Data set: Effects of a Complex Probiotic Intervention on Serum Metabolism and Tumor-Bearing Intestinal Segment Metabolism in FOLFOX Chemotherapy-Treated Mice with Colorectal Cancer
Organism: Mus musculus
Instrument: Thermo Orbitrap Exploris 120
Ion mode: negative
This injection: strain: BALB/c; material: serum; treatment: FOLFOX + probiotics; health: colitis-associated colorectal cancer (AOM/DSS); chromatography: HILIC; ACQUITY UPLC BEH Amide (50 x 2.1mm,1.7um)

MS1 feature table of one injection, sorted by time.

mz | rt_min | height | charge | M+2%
340.930 | 4.21 | 1.1e5 | 1 | -
200.965 | 4.21 | 1.1e5 | - | -
243.895 | 4.21 | 4.7e4 | - | -
110.970 | 4.21 | 4.1e4 | - | -
263.952 | 4.21 | 2.9e4 | - | -
155.035 | 4.21 | 2.6e4 | - | -
227.064 | 4.21 | 2.2e4 | - | -
129.019 | 4.22 | 1.7e6 | 1 | 1
111.008 | 4.22 | 3.0e5 | 1 | -
85.029 | 4.22 | 2.6e5 | - | -
171.006 | 4.22 | 1.7e5 | - | -
230.039 | 4.22 | 3.5e4 | - | -
187.024 | 4.22 | 2.2e4 | - | -
334.904 | 4.22 | 2.0e4 | - | -
303.083 | 4.24 | 5.4e5 | - | -
212.980 | 4.24 | 5.1e5 | - | -
285.072 | 4.24 | 3.4e5 | - | -
173.965 | 4.24 | 1.2e5 | - | -
209.012 | 4.24 | 3.3e4 | - | -
255.239 | 4.24 | 2.1e4 | - | -
686.786 | 4.25 | 6.1e4 | 1 | -
192.972 | 4.25 | 2.2e4 | - | -
138.980 | 4.26 | 3.4e4 | - | -
210.991 | 4.28 | 5.4e4 | - | -
129.019 | 4.29 | 7.4e5 | - | -
88.988 | 4.29 | 6.6e5 | - | -
141.017 | 4.30 | 7.8e5 | - | -
595.770 | 4.30 | 1.2e5 | 2 | -
274.975 | 4.32 | 3.1e4 | - | -
175.024 | 4.33 | 1.6e5 | - | -
775.852 | 4.37 | 3.8e4 | 2 | -
246.980 | 4.37 | 2.6e4 | - | -
133.014 | 4.39 | 7.3e5 | - | -
794.823 | 4.40 | 2.1e5 | 2 | -
616.192 | 4.40 | 6.6e4 | 2 | -
575.748 | 4.41 | 3.1e4 | 2 | -
673.280 | 4.44 | 9.6e4 | 2 | -
695.792 | 4.44 | 3.1e4 | - | -
710.814 | 4.45 | 2.6e5 | 2 | -
660.291 | 4.45 | 1.5e5 | 2 | -
158.993 | 4.45 | 1.1e5 | - | -
174.988 | 4.50 | 2.1e5 | - | -
688.285 | 4.51 | 2.4e4 | - | -
781.317 | 4.52 | 7.6e5 | 2 | -
88.988 | 4.52 | 5.0e5 | - | -
792.308 | 4.52 | 7.0e4 | 2 | -
520.542 | 4.52 | 5.9e4 | 3 | -
181.009 | 4.52 | 2.3e4 | - | -
387.025 | 4.54 | 2.4e4 | - | -
800.296 | 4.54 | 2.3e4 | - | -
803.828 | 4.55 | 2.1e5 | 2 | -
696.784 | 4.55 | 4.7e4 | 2 | -
345.015 | 4.55 | 2.1e4 | - | -
283.028 | 4.55 | 2.1e4 | - | -
545.565 | 4.56 | 2.0e5 | 3 | -
96.960 | 4.56 | 9.9e4 | - | -
840.832 | 4.56 | 9.7e4 | 2 | -
91.040 | 4.56 | 8.4e4 | - | -
837.829 | 4.56 | 8.3e4 | 2 | -
859.368 | 4.56 | 4.4e4 | - | -
789.830 | 4.56 | 4.1e4 | - | -
859.810 | 4.56 | 3.9e4 | 2 | -
867.839 | 4.56 | 2.9e4 | - | -
852.326 | 4.56 | 2.7e4 | - | -
768.327 | 4.57 | 6.5e5 | 2 | -
829.842 | 4.57 | 2.4e5 | 2 | -
116.928 | 4.57 | 2.2e5 | - | -
196.994 | 4.57 | 1.4e5 | - | -
848.819 | 4.57 | 6.2e4 | 2 | -
259.022 | 4.57 | 5.4e4 | - | -
868.409 | 4.57 | 4.2e4 | 2 | -
91.095 | 4.57 | 3.7e4 | - | -
165.040 | 4.57 | 2.9e4 | - | -
511.883 | 4.57 | 2.8e4 | 3 | -
229.011 | 4.57 | 2.8e4 | - | -
344.957 | 4.57 | 2.4e4 | - | -
85.370 | 4.57 | 2.4e4 | - | -
141.016 | 4.59 | 9.5e5 | - | -
796.322 | 4.59 | 1.5e5 | 2 | -
147.029 | 4.59 | 9.3e4 | - | -
787.316 | 4.59 | 7.9e4 | 2 | -
779.318 | 4.59 | 5.0e4 | 2 | -
131.035 | 4.59 | 4.4e4 | - | -
154.975 | 4.59 | 4.2e4 | - | -
381.008 | 4.59 | 2.7e4 | - | -
170.991 | 4.59 | 2.2e4 | - | -
88.988 | 4.60 | 1.2e6 | 1 | 9
896.901 | 4.60 | 1.4e5 | 2 | -
161.009 | 4.60 | 4.6e4 | - | -
673.704 | 4.60 | 3.1e4 | 2 | -
71.014 | 4.60 | 2.6e4 | - | -
223.019 | 4.60 | 2.3e4 | - | -
133.014 | 4.61 | 1.1e6 | - | -
101.024 | 4.61 | 6.0e5 | 1 | -
117.019 | 4.61 | 1.7e5 | - | -
195.050 | 4.61 | 9.2e4 | - | -
145.014 | 4.61 | 8.4e4 | - | -
101.981 | 4.61 | 5.8e4 | - | -
900.378 | 4.61 | 5.3e4 | - | -
181.014 | 4.61 | 3.7e4 | - | -
